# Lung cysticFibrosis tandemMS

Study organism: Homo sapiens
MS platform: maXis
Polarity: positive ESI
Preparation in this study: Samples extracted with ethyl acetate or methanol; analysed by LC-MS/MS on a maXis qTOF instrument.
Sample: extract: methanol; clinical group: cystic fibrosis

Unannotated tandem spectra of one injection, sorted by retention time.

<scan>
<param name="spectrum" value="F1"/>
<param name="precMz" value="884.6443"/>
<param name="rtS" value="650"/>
<peak_mz>226.9510 281.9323 320.8687 347.2629 351.1069 383.0374 441.2921 682.8046 757.5602 816.5305 817.4926 819.5084 820.5301 863.7635</peak_mz>
<abundance>734 564 564 564 638 564 1000 606 574 776 968 830 585 628</abundance>
</scan>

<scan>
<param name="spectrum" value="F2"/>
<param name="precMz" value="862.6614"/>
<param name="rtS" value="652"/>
<peak_mz>264.2689 265.2719 282.2772 441.2976 442.3030 502.4998 520.5085 521.5105 538.5189 539.5215 844.6127 845.6209 859.5346 860.5386</peak_mz>
<abundance>608 117 166 1000 343 87 235 127 305 151 206 147 219 141</abundance>
</scan>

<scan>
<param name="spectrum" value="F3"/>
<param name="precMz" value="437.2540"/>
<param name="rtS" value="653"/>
<peak_mz>173.0765 186.8971 187.1175 203.1270 216.9212 231.0960 265.1241 269.3194 388.6651 391.7502 406.2146 434.2072 435.2264 435.7432</peak_mz>
<abundance>887 789 831 760 1000 690 887 887 718 944 831 662 915 817</abundance>
</scan>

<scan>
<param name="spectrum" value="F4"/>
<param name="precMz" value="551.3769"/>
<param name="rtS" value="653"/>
<peak_mz>129.9879 151.8847 156.0790 171.0644 193.0116 305.1368 306.1411 443.9000 476.8708 481.2617 481.2996 485.2847 503.2406 534.3502</peak_mz>
<abundance>470 496 765 513 896 574 1000 530 643 922 574 522 530 522</abundance>
</scan>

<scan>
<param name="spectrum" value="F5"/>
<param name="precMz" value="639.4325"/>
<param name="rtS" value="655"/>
<peak_mz>126.0651 242.9205 265.1789 285.2490 336.9268 362.9251 432.9151 515.3037 569.3084 569.3755 574.5272 637.3729 637.4382 637.5234</peak_mz>
<abundance>341 324 375 324 352 341 341 324 1000 534 358 517 426 341</abundance>
</scan>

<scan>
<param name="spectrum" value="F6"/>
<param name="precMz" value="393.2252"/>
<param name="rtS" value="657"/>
<peak_mz>181.8266 200.9746 219.8079 223.1060 261.1252 268.8164 277.9609 346.2327 352.4052 353.3170 375.1622 390.1766 391.1473 391.1820</peak_mz>
<abundance>863 894 682 879 621 1000 909 939 848 879 757 621 757 666</abundance>
</scan>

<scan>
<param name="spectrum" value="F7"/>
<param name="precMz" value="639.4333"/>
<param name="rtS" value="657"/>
<peak_mz>109.1036 169.7915 197.9737 213.1139 265.9601 283.2675 319.0074 349.9222 435.0990 504.0837 504.9462 511.3953 534.9290 603.3874</peak_mz>
<abundance>819 819 778 736 806 931 736 903 778 750 778 778 806 1000</abundance>
</scan>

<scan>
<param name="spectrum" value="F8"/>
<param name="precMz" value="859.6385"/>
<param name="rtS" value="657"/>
<peak_mz>146.9807 200.9548 226.9507 242.8552 264.2652 294.9410 330.1902 363.1789 430.9084 441.2957 442.3025 443.3053 583.4788 846.4901</peak_mz>
<abundance>94 71 182 58 89 84 58 54 61 1000 288 74 68 52</abundance>
</scan>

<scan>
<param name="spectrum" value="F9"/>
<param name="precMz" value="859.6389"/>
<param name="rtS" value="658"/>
<peak_mz>156.0739 158.9603 226.9511 236.7891 244.8499 308.9888 369.7296 382.3408 441.2965 442.2994 443.2943 503.2313 550.6838 857.6699</peak_mz>
<abundance>75 98 97 76 78 71 75 70 1000 338 146 71 64 76</abundance>
</scan>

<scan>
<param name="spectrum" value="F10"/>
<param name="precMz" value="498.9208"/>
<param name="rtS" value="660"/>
<peak_mz>184.8900 226.9510 227.2114 294.9289 315.1639 362.9307 430.9103 455.3122 457.3296 464.2755 468.2948 496.3045 496.4267 497.2493</peak_mz>
<abundance>93 1000 91 90 102 149 83 331 88 98 155 106 136 102</abundance>
</scan>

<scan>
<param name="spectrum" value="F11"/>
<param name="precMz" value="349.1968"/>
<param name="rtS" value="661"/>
<peak_mz>125.1325 145.9851 165.0912 300.1703 309.2306 312.2958 347.0817 347.1367 347.1653</peak_mz>
<abundance>558 450 325 408 325 450 533 400 1000</abundance>
</scan>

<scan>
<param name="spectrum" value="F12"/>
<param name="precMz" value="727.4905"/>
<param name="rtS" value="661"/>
<peak_mz>146.9772 156.9851 158.9630 226.9623 271.0768 588.5281 591.4932 592.5051 611.0561 632.8015 680.0450 709.4141 724.6233 725.4576</peak_mz>
<abundance>444 419 734 573 468 540 1000 597 427 549 460 468 427 500</abundance>
</scan>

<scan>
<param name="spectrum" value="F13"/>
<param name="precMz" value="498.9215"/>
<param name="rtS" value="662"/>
<peak_mz>158.9605 159.9604 164.8587 175.0185 226.9515 239.1711 294.9344 315.1664 362.9256 455.3119 456.3141 458.9564 467.7956 497.2659</peak_mz>
<abundance>106 101 111 174 1000 104 171 144 142 372 137 146 111 119</abundance>
</scan>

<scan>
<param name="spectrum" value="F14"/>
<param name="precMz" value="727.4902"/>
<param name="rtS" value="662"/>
<peak_mz>146.9794 156.9899 184.0711 306.1454 387.2230 441.3007 457.2740 472.9038 517.3383 583.0518 591.4996 592.5025 640.7934 669.4606</peak_mz>
<abundance>640 544 658 456 482 491 622 456 526 447 1000 798 430 430</abundance>
</scan>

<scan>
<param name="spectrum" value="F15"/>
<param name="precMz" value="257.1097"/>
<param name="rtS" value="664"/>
<peak_mz>120.9878 134.0890 160.9834 161.0945 167.0883 171.1268 179.1380 188.8878 195.1261 205.8351 209.2170 239.1498 255.1451 255.1959</peak_mz>
<abundance>815 667 945 1000 704 797 778 685 741 981 908 1000 815 778</abundance>
</scan>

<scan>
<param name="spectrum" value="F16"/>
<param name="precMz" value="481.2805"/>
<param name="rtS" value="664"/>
<peak_mz>142.0575 145.9609 165.0884 188.0738 264.2758 266.0949 360.9948 405.7453 441.2963 442.2981 447.4318 470.2293 472.4667 479.4067</peak_mz>
<abundance>184 184 191 191 216 297 233 187 1000 216 226 198 191 187</abundance>
</scan>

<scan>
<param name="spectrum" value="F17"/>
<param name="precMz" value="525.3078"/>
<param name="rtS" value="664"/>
<peak_mz>208.9408 216.9269 227.1992 247.1403 310.8942 370.0472 451.2226 455.3100 456.3108 483.2827 483.3396 510.3300 522.3526 522.5961</peak_mz>
<abundance>475 566 515 566 556 596 495 930 1000 596 485 485 505 960</abundance>
</scan>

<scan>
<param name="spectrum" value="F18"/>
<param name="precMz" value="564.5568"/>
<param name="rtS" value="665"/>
<peak_mz>158.9666 226.9517 262.2508 264.2679 265.2706 282.2783 362.9262 430.9129 520.4468 528.5061 546.5231 547.5269 548.5406 561.3282</peak_mz>
<abundance>94 214 187 865 120 138 163 179 80 101 1000 243 103 89</abundance>
</scan>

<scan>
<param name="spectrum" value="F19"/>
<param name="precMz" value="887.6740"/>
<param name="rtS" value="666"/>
<peak_mz>98.9883 158.9693 184.0763 253.2386 393.7053 453.2961 455.3102 456.3167 457.3116 467.3302 816.5217 819.4977 820.5157 884.6154</peak_mz>
<abundance>75 70 75 70 71 103 1000 314 200 65 77 101 76 120</abundance>
</scan>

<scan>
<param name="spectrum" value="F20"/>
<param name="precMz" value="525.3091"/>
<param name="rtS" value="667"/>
<peak_mz>184.8842 209.0817 209.1162 252.0212 256.9659 266.8954 289.6880 337.7160 440.1600 455.3081 522.5936 523.2963 523.3510 523.4329</peak_mz>
<abundance>438 496 455 421 455 521 554 430 430 1000 620 801 463 455</abundance>
</scan>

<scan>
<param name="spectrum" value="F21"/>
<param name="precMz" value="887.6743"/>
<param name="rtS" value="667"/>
<peak_mz>158.9657 184.0709 254.8114 315.0224 315.1548 430.9303 455.3133 456.3183 457.3190 716.5951 756.5616 770.8749 819.5181 885.6105</peak_mz>
<abundance>75 78 73 74 105 75 1000 456 162 73 78 73 121 143</abundance>
</scan>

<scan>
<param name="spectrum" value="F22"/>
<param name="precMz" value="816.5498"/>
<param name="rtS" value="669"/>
<peak_mz>184.0709 185.0756 226.9516 270.9870 463.2143 555.4799 644.3590 662.0841 749.5362 785.4940 812.6733 813.4656 813.6472 814.6277</peak_mz>
<abundance>1000 208 200 204 192 208 235 219 196 238 200 292 208 512</abundance>
</scan>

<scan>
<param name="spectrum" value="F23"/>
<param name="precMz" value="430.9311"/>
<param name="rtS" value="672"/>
<peak_mz>121.0074 135.0929 149.0233 158.9624 202.1356 226.9513 253.0646 362.9282 397.7382 428.2418 429.1832 429.2379 429.3177 429.3700</peak_mz>
<abundance>56 53 111 237 57 1000 49 75 53 85 75 116 208 82</abundance>
</scan>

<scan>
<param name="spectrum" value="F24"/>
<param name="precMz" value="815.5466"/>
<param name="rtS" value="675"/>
<peak_mz>146.9871 184.0720 226.9498 270.9803 272.9883 372.0055 455.3111 469.9231 672.4958 720.9586 745.6417 811.5989 812.6733 813.5721</peak_mz>
<abundance>262 1000 367 529 300 267 262 276 281 300 410 381 271 286</abundance>
</scan>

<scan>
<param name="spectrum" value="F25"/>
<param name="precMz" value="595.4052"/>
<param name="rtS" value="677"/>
<peak_mz>126.0621 147.9941 173.0842 242.0592 282.9453 305.1609 391.9073 412.1744 463.2021 509.2722 592.4971 592.8878 593.3687 593.5026</peak_mz>
<abundance>552 563 677 573 552 625 615 594 552 740 813 594 834 1000</abundance>
</scan>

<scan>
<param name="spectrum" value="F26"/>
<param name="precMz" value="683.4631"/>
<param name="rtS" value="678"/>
<peak_mz>129.9833 230.1140 392.1279 427.0159 504.8973 604.6004 613.3452 617.5129 618.5192 625.3755 673.6260 681.1547 681.4072 681.5106</peak_mz>
<abundance>232 185 222 205 185 216 229 1000 424 216 185 195 344 300</abundance>
</scan>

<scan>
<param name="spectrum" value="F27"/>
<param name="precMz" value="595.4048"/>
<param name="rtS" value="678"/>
<peak_mz>110.0366 122.0932 147.0831 200.1098 206.1578 248.2236 265.9635 525.2875 544.3666 555.4655 591.5129 592.4999 593.3405 593.4028</peak_mz>
<abundance>224 252 290 281 271 224 365 1000 252 243 257 327 411 346</abundance>
</scan>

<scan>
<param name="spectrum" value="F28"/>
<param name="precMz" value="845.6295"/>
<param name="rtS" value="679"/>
<peak_mz>146.9794 167.1037 184.0720 226.8961 226.9508 227.1989 232.9899 265.9603 281.9393 399.2116 401.9391 578.4919 655.4099 841.6857</peak_mz>
<abundance>505 456 614 475 465 574 525 1000 485 485 446 456 554 505</abundance>
</scan>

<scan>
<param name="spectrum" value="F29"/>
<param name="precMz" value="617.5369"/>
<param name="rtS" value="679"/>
<peak_mz>184.0655 217.1086 230.1125 300.9734 357.0666 435.1946 481.2563 562.6152 573.5212 599.5184 614.3470 614.5396 615.3242 615.5731</peak_mz>
<abundance>382 362 362 375 401 355 414 368 382 375 1000 572 395 552</abundance>
</scan>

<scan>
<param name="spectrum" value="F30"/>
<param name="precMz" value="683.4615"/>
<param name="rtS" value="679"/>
<peak_mz>266.1679 339.2899 355.0244 400.3332 426.0666 613.3419 614.3298 617.5102 618.5117 619.5219 651.9000 681.3466 681.4153 681.7621</peak_mz>
<abundance>117 265 111 121 140 181 129 1000 550 316 123 160 154 117</abundance>
</scan>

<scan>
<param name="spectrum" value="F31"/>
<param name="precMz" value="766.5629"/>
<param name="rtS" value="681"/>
<peak_mz>158.9679 184.0702 226.9502 265.9637 271.1508 337.1024 388.1553 417.9138 430.9128 496.9274 535.6063 594.3715 762.5939 763.6121</peak_mz>
<abundance>402 811 1000 402 409 424 447 530 424 447 455 477 424 750</abundance>
</scan>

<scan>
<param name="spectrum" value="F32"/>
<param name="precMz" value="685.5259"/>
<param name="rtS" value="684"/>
<peak_mz>227.1181 239.1033 267.1819 335.2676 362.9217 377.1422 550.1569 617.5126 617.6290 617.7526 618.5165 619.5214 637.3083 683.4344</peak_mz>
<abundance>48 51 50 49 50 52 51 1000 48 59 502 127 48 959</abundance>
</scan>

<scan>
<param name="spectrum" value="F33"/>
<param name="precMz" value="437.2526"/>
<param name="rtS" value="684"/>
<peak_mz>150.0245 156.0790 168.8702 193.1194 232.9689 243.9388 264.0691 286.3424 289.6884 303.1141 327.2222 360.2395 375.4248 394.2467</peak_mz>
<abundance>667 827 638 681 812 710 928 1000 797 841 710 754 768 739</abundance>
</scan>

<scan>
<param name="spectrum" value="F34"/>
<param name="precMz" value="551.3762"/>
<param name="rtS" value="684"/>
<peak_mz>158.9755 173.0792 243.2619 259.0882 267.1559 333.1472 391.1716 465.2510 481.2567 482.2537 503.2377 514.3337 514.8256 549.3387</peak_mz>
<abundance>403 453 425 482 388 432 460 432 1000 669 590 425 417 748</abundance>
</scan>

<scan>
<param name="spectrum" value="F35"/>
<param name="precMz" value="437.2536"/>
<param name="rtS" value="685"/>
<peak_mz>107.9657 141.1246 141.1600 243.1745 286.0456 286.1768 305.2161 323.2533 329.1641 359.7555 369.7750 423.8475 428.9086 435.2232</peak_mz>
<abundance>422 489 304 385 444 407 311 363 333 333 444 400 311 1000</abundance>
</scan>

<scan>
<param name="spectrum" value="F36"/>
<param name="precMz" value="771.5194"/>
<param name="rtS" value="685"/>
<peak_mz>158.9621 226.9508 339.2876 430.9165 443.1784 469.3275 498.9071 500.9037 545.3272 551.3976 566.8782 603.3675 769.5381 769.8030</peak_mz>
<abundance>309 1000 314 191 174 171 246 191 174 160 180 166 234 180</abundance>
</scan>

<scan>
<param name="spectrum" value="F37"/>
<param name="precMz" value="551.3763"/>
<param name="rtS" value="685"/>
<peak_mz>144.1134 164.8071 227.1266 322.1739 417.2260 465.2443 481.2600 482.2657 483.2733 506.4939 540.8439 548.3474 549.5679 549.7498</peak_mz>
<abundance>338 439 399 372 399 372 1000 574 412 365 378 351 351 480</abundance>
</scan>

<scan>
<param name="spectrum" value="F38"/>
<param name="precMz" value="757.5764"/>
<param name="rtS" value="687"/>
<peak_mz>122.1019 146.9841 155.0663 158.9627 165.0909 184.0724 339.2884 403.3162 504.2804 558.8510 617.5033 689.4875 755.4578 755.6719</peak_mz>
<abundance>265 273 252 346 235 1000 380 252 269 231 718 350 846 308</abundance>
</scan>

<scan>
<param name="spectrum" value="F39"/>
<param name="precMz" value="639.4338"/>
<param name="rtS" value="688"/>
<peak_mz>129.9831 167.1035 200.0983 261.1277 265.9599 287.1402 375.1851 391.1864 401.9346 477.3044 569.3145 570.3220 619.4362 637.1412</peak_mz>
<abundance>355 507 340 384 428 348 370 340 355 428 1000 485 362 384</abundance>
</scan>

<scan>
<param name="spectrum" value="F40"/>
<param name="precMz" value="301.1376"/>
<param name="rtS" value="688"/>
<peak_mz>162.9962 172.1122 175.1053 184.8895 203.9383 279.0531 282.2727 283.1805 299.1091 299.2126</peak_mz>
<abundance>672 810 827 603 603 758 655 1000 1000 982</abundance>
</scan>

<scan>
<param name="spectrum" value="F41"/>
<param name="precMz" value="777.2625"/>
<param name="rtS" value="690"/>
<peak_mz>184.0718 285.0099 339.2876 341.0155 355.0724 356.0629 359.0302 360.0182 371.0990 372.0975 373.0938 445.1216 503.1030 773.4911</peak_mz>
<abundance>1000 651 645 738 604 564 658 591 953 812 651 846 604 705</abundance>
</scan>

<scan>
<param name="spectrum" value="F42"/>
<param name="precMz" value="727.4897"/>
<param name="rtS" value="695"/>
<peak_mz>185.1631 211.1437 228.9686 362.9196 448.9480 501.3006 590.3908 592.8200 679.6602 685.4362 724.5955 724.6364 725.4221 725.8278</peak_mz>
<abundance>812 776 635 624 600 706 612 682 659 706 1000 647 764 670</abundance>
</scan>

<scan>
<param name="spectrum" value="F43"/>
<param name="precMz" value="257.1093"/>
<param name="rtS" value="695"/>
<peak_mz>130.9901 131.0470 133.0864 187.0656 189.0833 215.0410 217.0265 239.1576 246.9745 253.8184 255.0815 255.1927</peak_mz>
<abundance>742 629 935 839 726 790 564 758 855 1000 645 693</abundance>
</scan>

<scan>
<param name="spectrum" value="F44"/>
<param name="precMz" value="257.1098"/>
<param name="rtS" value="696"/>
<peak_mz>143.1052 152.8990 153.9660 160.8775 166.9856 190.9689 199.2020 204.2002 214.1640 234.7334 239.1441 240.1503 255.0594</peak_mz>
<abundance>382 509 427 482 373 318 455 364 455 445 1000 545 318</abundance>
</scan>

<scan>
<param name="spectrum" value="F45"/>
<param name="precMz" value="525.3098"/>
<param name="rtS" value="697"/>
<peak_mz>210.1188 228.1236 256.2593 266.2788 298.3392 311.1891 355.2011 426.0671 457.2103 458.1637 462.6503 522.5220 523.3302 523.5353</peak_mz>
<abundance>798 619 643 1000 607 619 714 667 643 619 619 833 631 667</abundance>
</scan>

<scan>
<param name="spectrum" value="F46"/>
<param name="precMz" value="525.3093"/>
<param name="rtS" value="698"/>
<peak_mz>124.0135 218.9186 250.1776 265.9778 266.2846 267.2903 455.2477 455.3168 459.2423 476.9714 492.3000 522.5236 523.2783 523.5256</peak_mz>
<abundance>252 239 256 265 688 410 308 1000 252 239 252 714 380 526</abundance>
</scan>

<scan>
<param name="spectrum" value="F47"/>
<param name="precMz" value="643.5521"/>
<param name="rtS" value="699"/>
<peak_mz>158.9681 333.9578 336.9238 390.3617 572.9270 606.5533 612.9363 630.2818 639.4091 640.4103 641.3517 641.4089 641.4667 641.5934</peak_mz>
<abundance>216 226 197 177 177 203 187 197 420 1000 351 659 249 236</abundance>
</scan>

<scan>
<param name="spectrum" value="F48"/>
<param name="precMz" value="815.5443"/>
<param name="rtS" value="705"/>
<peak_mz>127.0336 135.0030 184.0726 241.1845 267.0098 359.0325 482.2650 485.9157 537.2658 566.9190 745.6234 772.6287 812.6016 813.6371</peak_mz>
<abundance>530 522 1000 565 705 513 513 496 678 678 505 505 574 687</abundance>
</scan>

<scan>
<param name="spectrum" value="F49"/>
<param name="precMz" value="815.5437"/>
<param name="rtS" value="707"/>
<peak_mz>132.8868 133.0841 135.1184 184.0755 226.9539 267.9594 411.3347 455.2339 547.2827 643.5217 676.3965 746.6446 811.7825 813.4562</peak_mz>
<abundance>610 432 517 1000 593 466 517 483 466 686 559 652 635 762</abundance>
</scan>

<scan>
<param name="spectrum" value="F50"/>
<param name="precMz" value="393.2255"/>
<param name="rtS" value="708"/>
<peak_mz>155.9772 201.0653 226.9515 257.0844 273.1366 285.2528 295.1761 304.9563 309.1047 324.2278 371.9829 391.1895 391.2544 391.2977</peak_mz>
<abundance>382 441 603 441 500 360 316 346 382 302 316 1000 382 302</abundance>
</scan>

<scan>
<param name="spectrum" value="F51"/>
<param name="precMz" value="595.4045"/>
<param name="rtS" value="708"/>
<peak_mz>132.9833 151.0327 167.0808 321.0438 325.0558 330.2054 332.1859 391.2072 472.2771 525.2889 526.2990 529.9218 593.5138 593.8725</peak_mz>
<abundance>267 295 252 257 281 262 243 243 267 1000 400 238 400 305</abundance>
</scan>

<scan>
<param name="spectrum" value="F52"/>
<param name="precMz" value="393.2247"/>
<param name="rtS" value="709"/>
<peak_mz>119.9335 135.0680 149.0275 158.9608 255.9346 289.3607 297.2448 309.0598 311.1268 321.3689 348.9939 375.1830 390.1851 391.2061</peak_mz>
<abundance>559 559 706 735 779 676 618 779 574 1000 765 559 647 647</abundance>
</scan>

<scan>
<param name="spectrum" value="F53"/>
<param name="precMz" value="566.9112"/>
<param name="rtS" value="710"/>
<peak_mz>105.0711 141.1631 163.2104 187.0609 211.1531 226.7860 226.9517 294.9383 362.9282 430.9131 520.4578 548.5402 564.5444 565.3577</peak_mz>
<abundance>177 174 184 196 193 180 376 367 1000 402 180 184 187 279</abundance>
</scan>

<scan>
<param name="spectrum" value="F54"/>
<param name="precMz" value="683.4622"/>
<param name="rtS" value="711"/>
<peak_mz>128.8701 226.9487 274.1341 365.1542 480.3013 539.2278 579.1923 618.5401 619.5259 663.7604 665.4426 681.4512 681.4959 681.5720</peak_mz>
<abundance>462 916 416 423 454 423 431 731 1000 485 485 546 500 500</abundance>
</scan>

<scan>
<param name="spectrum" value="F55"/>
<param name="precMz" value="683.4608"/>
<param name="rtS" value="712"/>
<peak_mz>156.9928 185.1338 465.2609 486.3328 546.9474 613.3349 613.4704 614.4747 617.5130 619.5269 633.4481 645.4112 680.6582 681.4227</peak_mz>
<abundance>513 513 504 479 470 897 1000 726 667 615 547 556 538 923</abundance>
</scan>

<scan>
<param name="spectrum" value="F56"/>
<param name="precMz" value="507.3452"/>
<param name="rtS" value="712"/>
<peak_mz>114.1165 142.0628 217.1004 254.1393 277.1664 420.2525 437.2384 437.3386 438.0020 459.2298 469.9027 477.2368 504.8406 505.1863</peak_mz>
<abundance>423 415 423 462 431 423 1000 477 431 823 616 446 415 408</abundance>
</scan>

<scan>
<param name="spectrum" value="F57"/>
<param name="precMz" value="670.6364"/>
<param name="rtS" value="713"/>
<peak_mz>158.9632 174.0832 197.9714 283.2743 362.2817 362.9157 401.9339 430.8927 469.9146 537.9069 649.4349 667.4005 667.5146 668.4122</peak_mz>
<abundance>308 197 210 200 197 230 281 210 261 261 203 1000 305 315</abundance>
</scan>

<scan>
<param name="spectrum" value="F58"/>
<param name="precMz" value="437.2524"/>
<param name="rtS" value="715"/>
<peak_mz>117.1540 149.0197 184.8871 205.0738 251.2386 308.3352 313.0482 314.0558 369.2249 371.2346 389.2181 402.3781 433.3830 435.3443</peak_mz>
<abundance>963 778 889 889 778 963 852 815 815 834 1000 852 796 871</abundance>
</scan>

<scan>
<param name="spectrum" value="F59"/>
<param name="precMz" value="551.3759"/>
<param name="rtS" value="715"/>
<peak_mz>186.0765 226.9441 232.1374 278.0076 313.2701 329.1180 418.9473 423.3976 451.2062 481.2629 482.2570 548.0026 548.8553 549.4054</peak_mz>
<abundance>478 381 538 440 425 381 381 396 388 1000 582 433 396 485</abundance>
</scan>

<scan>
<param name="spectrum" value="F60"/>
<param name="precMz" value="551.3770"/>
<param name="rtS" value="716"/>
<peak_mz>122.0953 155.0689 158.9777 159.9676 191.0291 199.0950 210.1127 252.2675 289.1193 481.2706 489.0859 492.6960 504.2597 549.8574</peak_mz>
<abundance>721 616 663 721 558 651 721 709 605 1000 582 663 709 616</abundance>
</scan>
